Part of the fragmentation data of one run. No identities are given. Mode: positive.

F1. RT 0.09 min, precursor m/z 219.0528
- strong [>20%]: 98.9715; 159.0256
- weak [<20%]: 54.9848; 71.9510; 158.9890

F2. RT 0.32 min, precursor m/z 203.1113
- strong [>20%]: 82.9953; 101.0047; 102.0866; 143.0115; 143.0490
- weak [<20%]: 74.9326; 84.0422; 98.9705; 101.9446; 101.9521; 105.0665; 161.0903; 168.0984; 186.0675

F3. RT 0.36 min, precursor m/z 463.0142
- strong [>20%]: 135.0025; 299.0102; 463.0164
- weak [<20%]: 104.9882; 186.9950; 217.0045; 268.9970; 328.9301; 381.0641; 381.1091; 446.1195

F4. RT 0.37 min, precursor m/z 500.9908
- strong [>20%]: 104.9939; 186.9935; 254.9845; 268.9980; 418.9857; 419.0124; 432.9988
- weak [<20%]: 172.9812; 336.9822; 433.0262

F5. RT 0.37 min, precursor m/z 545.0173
- strong [>20%]: 135.0028; 268.9973; 299.0067; 463.0104; 545.0197
- weak [<20%]: 104.9916; 186.9933; 217.0070; 217.0820; 313.0834; 381.0139; 463.0452; 463.1399; 484.8668

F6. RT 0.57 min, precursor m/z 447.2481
- strong [>20%]: 59.0630; 60.0603; 60.0849; 236.9719; 280.9619; 386.8997; 387.1662; 430.1888
- weak [<20%]: 60.0657; 105.0701; 121.0641; 267.1246; 388.1986

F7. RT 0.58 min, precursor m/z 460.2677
- strong [>20%]: 119.0867; 415.2126; 460.2692
- weak [<20%]: 69.0369; 74.1006; 107.0871; 129.0539; 133.0623; 135.0793; 279.1202; 281.1376; 295.9482; 339.9751; 397.2175

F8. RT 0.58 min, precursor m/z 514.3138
- strong [>20%]: 514.3145
- weak [<20%]: 83.0861; 100.1133; 119.0865; 135.0801; 281.1372; 415.2088; 512.7064

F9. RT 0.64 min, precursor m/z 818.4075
- strong [>20%]: 387.1781; 415.2092; 432.2356; 818.4116
- weak [<20%]: 119.0854; 281.1363; 404.2067

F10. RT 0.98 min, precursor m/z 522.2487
- strong [>20%]: 105.0702; 385.1657; 505.2186; 522.2459
- weak [<20%]: 88.1147; 119.0489; 129.0533; 265.1047; 357.9866; 399.1415; 401.9256; 401.9684; 417.9677; 503.6139

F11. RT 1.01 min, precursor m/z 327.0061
- strong [>20%]: 98.9853; 174.9905; 251.0004; 327.0038
- weak [<20%]: 77.0442; 80.9766; 151.0518; 152.0633; 206.9394; 215.0207; 233.0295; 251.0426; 310.2284

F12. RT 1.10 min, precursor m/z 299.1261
- strong [>20%]: 130.9391; 187.0000; 243.0565
- weak [<20%]: 57.0718; 96.9443; 96.9560; 180.9776; 194.9242; 216.9529; 239.1271

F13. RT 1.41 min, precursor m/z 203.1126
- strong [>20%]: 82.9992; 101.0095; 102.0929; 143.0200; 143.0548; 203.1130
- weak [<20%]: 61.9311; 101.9525; 128.9496; 142.9745; 161.0913; 161.0997; 161.9704

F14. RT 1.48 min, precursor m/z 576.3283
- strong [>20%]: 88.1130; 576.3342
- weak [<20%]: 177.1032; 393.9162; 447.2742; 455.8836; 456.1097; 479.3849; 496.4110; 559.3743; 574.4833; 574.5201

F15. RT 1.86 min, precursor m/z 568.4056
- strong [>20%]: 510.3527
- weak [<20%]: 184.0722; 492.3418; 568.4061

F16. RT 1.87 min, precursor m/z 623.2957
- strong [>20%]: 507.2515; 563.2746; 623.2966
- weak [<20%]: 104.1080; 233.9445; 251.9552; 297.0149; 430.1730; 433.2764; 448.1802; 460.1780; 492.3400; 504.2012; 511.3545

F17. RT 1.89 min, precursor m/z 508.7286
- strong [>20%]: 491.3098

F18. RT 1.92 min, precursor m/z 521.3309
- strong [>20%]: 327.2845; 492.3452; 510.3577; 521.3379
- weak [<20%]: 86.0969; 104.1078; 184.0754; 473.2716; 476.3142

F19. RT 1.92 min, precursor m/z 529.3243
- strong [>20%]: 529.3242
- weak [<20%]: 86.0994; 104.1078; 162.9471; 192.9651; 316.9496; 327.2902; 433.1959; 445.2048; 489.2342; 490.7852; 492.2682; 492.3395; 499.7892

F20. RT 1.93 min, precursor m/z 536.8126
- strong [>20%]: 492.3448; 536.8154
- weak [<20%]: 104.1071; 125.0048; 177.9257; 236.9992; 301.9468; 327.2968; 373.6768; 433.2784; 507.2296; 507.2675; 527.8133; 527.8522

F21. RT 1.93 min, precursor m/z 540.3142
- strong [>20%]: 540.3146
- weak [<20%]: 104.1103; 203.0033; 262.0797; 402.0357; 433.2071; 538.5927

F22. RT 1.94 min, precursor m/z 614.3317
- strong [>20%]: 451.2206; 473.2594; 532.3365; 614.3397
- weak [<20%]: 104.1076; 146.9868; 511.2233; 554.3086; 554.3453

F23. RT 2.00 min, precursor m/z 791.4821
- strong [>20%]: 791.4868
- weak [<20%]: 104.1078; 184.0739; 417.0175; 492.3244; 492.3438; 510.3599; 511.3431; 532.3377; 536.8023; 563.2756; 603.1769; 643.2397; 688.1536

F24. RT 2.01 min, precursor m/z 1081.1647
- strong [>20%]: 532.3292; 1050.1611; 1081.1680
- weak [<20%]: 104.1081; 473.2637; 532.3561; 533.3358; 536.3821; 1019.1552; 1041.6600

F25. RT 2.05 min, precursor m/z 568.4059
- strong [>20%]: 510.3534
- weak [<20%]: 184.0728; 492.3418; 568.4049

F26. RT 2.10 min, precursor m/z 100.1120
- strong [>20%]: 55.0574; 83.0880; 100.1143
- weak [<20%]: 53.0057; 53.0416; 58.0689; 59.0623

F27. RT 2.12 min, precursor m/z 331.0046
- strong [>20%]: 98.9833; 149.0226; 150.0268; 176.9872; 252.9978; 254.9990; 314.1510
- weak [<20%]: 88.1114; 91.0523; 92.0565; 174.9867; 175.0001; 228.9019; 240.0706

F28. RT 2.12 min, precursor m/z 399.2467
- strong [>20%]: 256.9623; 299.1609; 338.9684; 399.2468
- weak [<20%]: 154.9313; 174.9419; 180.9814; 198.9597; 199.0666; 199.0762; 214.9563; 234.8878; 279.0534; 381.2986

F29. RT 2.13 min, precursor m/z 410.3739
- strong [>20%]: 59.0624; 410.3734
- weak [<20%]: 59.0736; 87.0606; 88.1107; 123.0858; 238.1566; 279.1760; 333.1760; 393.2504; 393.2924; 393.3764

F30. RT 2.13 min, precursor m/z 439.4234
- strong [>20%]: 88.1135; 214.9505; 422.3492
- weak [<20%]: 127.0881; 149.0261; 254.0636; 319.0071; 352.3157

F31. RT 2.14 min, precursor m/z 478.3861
- strong [>20%]: 88.1135; 387.1933
- weak [<20%]: 235.9346; 239.1639; 339.9001; 371.0936; 395.2135

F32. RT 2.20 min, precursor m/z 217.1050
- strong [>20%]: 98.9753; 157.0168; 217.1050
- weak [<20%]: 54.9855; 54.9941; 129.0720; 155.0667; 155.0807

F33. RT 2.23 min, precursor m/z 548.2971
- strong [>20%]: 119.0862; 531.2692; 548.2953
- weak [<20%]: 111.0468; 133.0661; 207.1030; 263.1269; 273.1669; 307.1187; 313.2377; 397.2030; 397.2239; 411.1874; 513.3419

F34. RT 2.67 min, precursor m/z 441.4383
- strong [>20%]: 88.1132; 321.2102; 381.0281; 381.2402; 383.3169; 441.4428
- weak [<20%]: 102.1266; 139.0834; 214.9947; 216.9773; 321.2364; 383.3077

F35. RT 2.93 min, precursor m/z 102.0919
- strong [>20%]: 60.0476; 102.0927
- weak [<20%]: 60.0838

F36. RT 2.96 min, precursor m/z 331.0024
- strong [>20%]: 91.0557; 92.0587; 98.9857; 149.0271; 150.0253; 176.9915; 252.9931; 254.9951; 314.1446; 331.0016
- weak [<20%]: 80.9825; 206.0835; 240.0788; 255.0082

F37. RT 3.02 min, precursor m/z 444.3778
- strong [>20%]: 59.0620; 427.3802; 444.3788
- weak [<20%]: 185.1207; 209.1194; 309.2122; 310.2130; 310.2304; 315.1666; 315.1863; 324.2216; 384.2444; 409.3356; 427.3032

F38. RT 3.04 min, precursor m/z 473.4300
- strong [>20%]: 88.1134; 473.4278
- weak [<20%]: 88.0757; 295.2088; 310.2055; 413.2278; 413.2647; 413.2995

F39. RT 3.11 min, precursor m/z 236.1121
- strong [>20%]: 113.0627; 159.0649; 236.1147
- weak [<20%]: 97.9915; 98.9774; 98.9839; 99.0492; 115.9575; 124.0851; 180.1092; 201.0833; 219.1151

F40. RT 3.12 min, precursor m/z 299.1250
- strong [>20%]: 96.9484; 130.9384; 187.0013; 243.0657; 299.1288
- weak [<20%]: 96.0466; 153.0130; 169.1390; 180.9778

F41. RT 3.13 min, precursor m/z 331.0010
- strong [>20%]: 98.9848; 149.0276; 150.0269; 174.9966; 176.9885; 205.0881; 252.9930; 254.9898; 314.1534; 331.0043
- weak [<20%]: 91.0538; 92.0600; 138.9752; 206.0856

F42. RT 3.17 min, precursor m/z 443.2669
- strong [>20%]: 309.2099; 443.2688
- weak [<20%]: 383.2452

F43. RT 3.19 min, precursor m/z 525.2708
- strong [>20%]: 391.2126; 465.2478; 525.2665
- weak [<20%]: 213.0009; 367.2858

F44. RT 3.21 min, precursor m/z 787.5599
- strong [>20%]: 309.2087; 443.2640; 727.5336; 787.5517
- weak [<20%]: 383.2451; 401.2544; 635.4850; 653.4981; 695.5095

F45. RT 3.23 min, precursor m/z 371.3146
- strong [>20%]: 59.0649; 129.0551; 354.1573; 371.3094
- weak [<20%]: 101.0618; 129.0611; 147.0664; 309.1415

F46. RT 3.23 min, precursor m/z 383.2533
- strong [>20%]: 309.2092; 322.9902; 365.2544
- weak [<20%]: 198.9773; 218.9438; 256.9645; 323.2170; 323.2341

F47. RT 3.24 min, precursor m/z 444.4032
- strong [>20%]: 100.1128; 309.2090; 310.2141
- weak [<20%]: 59.0628; 83.0822; 100.1230; 315.1821; 324.2219; 384.2502; 384.2777; 427.3022; 427.3237

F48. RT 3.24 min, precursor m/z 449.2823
- strong [>20%]: 367.2766; 449.2869
- weak [<20%]: 59.0690; 315.2263; 389.2523; 389.2699

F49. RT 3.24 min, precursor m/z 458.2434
- strong [>20%]: 205.9966; 324.1884; 327.2890; 440.2348; 458.2458
- weak [<20%]: 127.9686; 145.9793; 157.9648; 169.9771; 324.2118; 327.2686; 384.2196; 398.2031; 398.2306

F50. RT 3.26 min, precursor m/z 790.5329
- strong [>20%]: 446.2408; 790.5316
- weak [<20%]: 309.2088; 383.2397; 383.2621; 445.2705; 727.5239; 727.5625; 728.5459

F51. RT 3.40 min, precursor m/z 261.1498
- strong [>20%]: 98.9759; 99.9777; 140.0012; 141.0053; 141.0409; 159.0320; 201.0614
- weak [<20%]: 140.9597; 158.9968; 160.0340; 200.9714; 201.0165; 201.0518; 201.0999

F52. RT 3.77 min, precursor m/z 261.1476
- strong [>20%]: 98.9759; 99.9790; 141.0051; 159.0318; 160.0340; 201.0577
- weak [<20%]: 140.0026; 140.9625; 141.0396; 158.9958; 159.9970; 200.9700; 201.0918; 220.0516

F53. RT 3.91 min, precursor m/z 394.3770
- strong [>20%]: 59.0623; 149.0239; 150.0257; 151.0280; 152.0313; 195.1207
- weak [<20%]: 121.0257; 150.0423; 167.0308; 169.0387; 271.9791; 281.1685; 282.1657; 377.3253

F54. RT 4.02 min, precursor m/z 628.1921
- strong [>20%]: 267.0005; 355.0698; 371.0997; 445.1138; 628.1938
- weak [<20%]: 207.0305; 223.0636; 241.0727; 281.0491; 297.0795; 341.0178; 429.0880; 593.1537; 611.1587

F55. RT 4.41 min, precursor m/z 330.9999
- strong [>20%]: 98.9849; 149.0254; 176.9878; 252.9964; 254.9936; 314.1438; 330.9981
- weak [<20%]: 80.9728; 91.0552; 92.0578; 150.0244; 174.9931; 206.0886; 226.9133

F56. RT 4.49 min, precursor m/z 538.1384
- strong [>20%]: 207.0302; 223.0631; 281.0493; 299.0620; 521.1143; 538.1440
- weak [<20%]: 147.0678; 191.0019; 265.0200; 297.0823; 297.1094; 415.0418; 431.0616; 503.1082

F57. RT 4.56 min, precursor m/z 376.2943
- strong [>20%]: 376.2933
- weak [<20%]: 88.1118; 205.0817; 255.9603; 256.9534; 256.9654; 267.2650; 274.1210; 274.9220; 341.2863

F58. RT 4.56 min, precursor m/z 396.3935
- strong [>20%]: 59.0623; 338.3412; 396.3893
- weak [<20%]: 101.0565; 321.3095; 351.3340; 361.1947

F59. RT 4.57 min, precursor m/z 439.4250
- strong [>20%]: 100.1143; 101.1163; 102.0932; 102.1294; 233.1424; 374.2655; 376.2861
- weak [<20%]: 119.0926; 257.0028; 258.9513; 258.9672; 338.3229; 338.3418; 439.4303

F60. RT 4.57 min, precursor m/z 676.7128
- strong [>20%]: 338.3395; 339.3432
- weak [<20%]: 303.3038; 304.3084; 321.3134; 322.3195; 338.2790

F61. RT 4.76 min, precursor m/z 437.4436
- strong [>20%]: 88.1135; 100.1130; 149.0226; 150.0261; 392.2859; 420.3211; 437.4444
- weak [<20%]: 167.0294; 256.9627; 280.1611; 350.3369; 377.1930; 377.2862; 420.3523

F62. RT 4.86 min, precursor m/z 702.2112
- strong [>20%]: 281.0507; 341.0164; 355.0686; 371.0983; 429.0885; 445.1185; 702.2083
- weak [<20%]: 207.0294; 223.0623; 266.9980; 297.0821; 312.3258; 519.1357; 667.1729

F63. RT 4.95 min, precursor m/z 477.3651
- strong [>20%]: 59.0617; 460.2977; 477.3651
- weak [<20%]: 84.0825; 86.0959; 149.0207; 307.1112; 309.1105; 314.2322; 370.1458; 421.2253

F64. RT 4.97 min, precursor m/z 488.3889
- strong [>20%]: 327.2509; 488.3892
- weak [<20%]: 57.0737; 133.0842; 169.0495; 277.2180; 359.2116; 405.2503; 453.3616; 471.3328

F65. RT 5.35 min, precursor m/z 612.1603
- strong [>20%]: 223.0630; 281.0508; 297.0814; 355.0684; 595.1367; 612.1647
- weak [<20%]: 207.0314; 265.0216; 266.9959; 299.0612; 371.0976; 373.0829; 400.9856; 489.0529

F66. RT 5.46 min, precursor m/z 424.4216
- strong [>20%]: 59.0635; 239.1475; 407.3384
- weak [<20%]: 88.1155; 133.0866; 149.0227; 259.9824; 295.1157; 325.2850; 337.2271; 389.2392; 389.2865; 407.3082; 407.3561

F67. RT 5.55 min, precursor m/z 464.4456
- strong [>20%]: 74.0979; 149.0237; 264.2675; 339.3481; 447.3467; 464.4512
- weak [<20%]: 88.1130; 252.2764; 282.2745; 343.0091; 381.1609; 429.3627; 431.0802; 446.4312

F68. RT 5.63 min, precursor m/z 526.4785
- strong [>20%]: 100.1130; 526.4800
- weak [<20%]: 59.0629; 193.0858; 193.1079; 211.0962; 221.0867; 227.1646; 239.0926; 260.9781; 327.1973

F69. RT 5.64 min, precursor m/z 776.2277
- strong [>20%]: 281.0499; 355.0708; 371.1013; 445.1284; 776.2279
- weak [<20%]: 223.0607; 267.0011; 297.0800; 341.0192; 389.1124; 429.0908; 445.1079; 503.0962; 741.1957

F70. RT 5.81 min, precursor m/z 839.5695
- strong [>20%]: 579.5307
- weak [<20%]: 822.5436; 839.5711

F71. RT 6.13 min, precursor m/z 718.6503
- strong [>20%]: 184.0729; 185.0757
- weak [<20%]: 124.9999; 700.5779; 716.2974

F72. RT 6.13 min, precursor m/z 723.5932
- strong [>20%]: 664.5209; 723.5953
- weak [<20%]: 510.5172; 534.5238; 540.5289; 718.6120

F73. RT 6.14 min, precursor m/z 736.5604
- strong [>20%]: 736.5586
- weak [<20%]: 264.2689; 294.2828; 346.0178; 469.8022; 516.5172; 534.5223; 652.4222; 666.4405; 696.4603; 707.0187; 707.5176; 711.4956; 734.2177

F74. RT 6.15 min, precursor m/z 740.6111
- strong [>20%]: 557.5065; 681.4984
- weak [<20%]: 556.5040; 680.4949; 738.2147

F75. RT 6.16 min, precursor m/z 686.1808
- strong [>20%]: 281.0503; 355.0684; 371.1078; 686.1830
- weak [<20%]: 207.0346; 223.0636; 267.0009; 297.0804; 341.0238; 343.0143; 373.0850; 429.0919; 447.1124; 669.1581

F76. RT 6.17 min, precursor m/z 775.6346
- strong [>20%]: 184.0730; 717.5873
- weak [<20%]: 775.6418

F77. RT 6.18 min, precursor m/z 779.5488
- strong [>20%]: 739.5649; 740.5709; 779.5546
- weak [<20%]: 556.5121; 557.5045; 680.4773; 680.5078; 681.4885; 681.5067; 721.6074; 737.0521; 740.5983; 741.6133; 748.5433

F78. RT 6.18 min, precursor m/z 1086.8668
- strong [>20%]: 717.5857; 739.5678; 739.5867; 1083.3822; 1086.8530
- weak [<20%]: 184.0643; 184.0762; 680.4580; 680.4838; 739.5378; 740.5681

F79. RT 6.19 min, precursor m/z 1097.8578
- strong [>20%]: 739.5749; 1097.8685
- weak [<20%]: 556.4887; 680.5027; 681.5004; 739.6332; 740.5948; 1037.4232; 1038.4191; 1067.8793

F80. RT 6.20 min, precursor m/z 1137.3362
- strong [>20%]: 556.4962; 739.5813; 740.5701; 1055.9049
- weak [<20%]: 184.0730; 680.5243; 1085.4081

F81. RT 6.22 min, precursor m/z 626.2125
- strong [>20%]: 266.9982; 281.0481; 341.0154; 355.0670; 371.1009; 429.0829; 445.1159; 626.2155
- weak [<20%]: 73.0490; 147.0628; 207.0337; 223.0629; 297.0780; 503.1169

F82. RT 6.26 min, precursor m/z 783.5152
- strong [>20%]: 579.5306; 783.5124
- weak [<20%]: 253.2533; 445.1976; 532.2225; 543.1786; 580.5410; 630.2042; 715.4648; 766.5433

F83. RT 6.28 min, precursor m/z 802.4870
- strong [>20%]: 715.4553; 802.4916
- weak [<20%]: 223.9718; 445.2009; 463.2124; 532.2324; 579.5320

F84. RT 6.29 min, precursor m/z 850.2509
- strong [>20%]: 355.0691; 371.0996; 850.2458
- weak [<20%]: 207.0297; 223.0630; 266.9913; 281.0488; 297.0802; 341.0129; 429.0891; 429.1184; 445.1220; 503.1158; 815.2084

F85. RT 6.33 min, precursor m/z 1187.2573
- strong [>20%]: 786.5200; 1187.2615
- weak [<20%]: 207.9926; 579.5385; 787.5256; 1143.6766

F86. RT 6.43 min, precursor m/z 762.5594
- strong [>20%]: 579.5319
- weak [<20%]: 86.0601; 762.5693

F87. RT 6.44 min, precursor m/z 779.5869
- strong [>20%]: 579.5308; 580.5332; 762.5619
- weak [<20%]: 183.0006; 577.6915

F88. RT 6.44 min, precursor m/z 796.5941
- strong [>20%]: 580.5330
- weak [<20%]: 579.5322; 779.5620

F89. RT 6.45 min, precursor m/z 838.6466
- strong [>20%]: 838.6591
- weak [<20%]: 88.1129; 580.5565; 753.5601; 753.6046

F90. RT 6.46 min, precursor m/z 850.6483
- strong [>20%]: 790.4946; 850.6479
- weak [<20%]: 551.5125; 579.5266; 579.5458; 734.4556; 734.4824; 789.4678

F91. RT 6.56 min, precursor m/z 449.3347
- strong [>20%]: 59.0630; 449.3382
- weak [<20%]: 284.9633; 328.9998; 350.3385

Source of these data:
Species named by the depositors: Homo sapiens
Project: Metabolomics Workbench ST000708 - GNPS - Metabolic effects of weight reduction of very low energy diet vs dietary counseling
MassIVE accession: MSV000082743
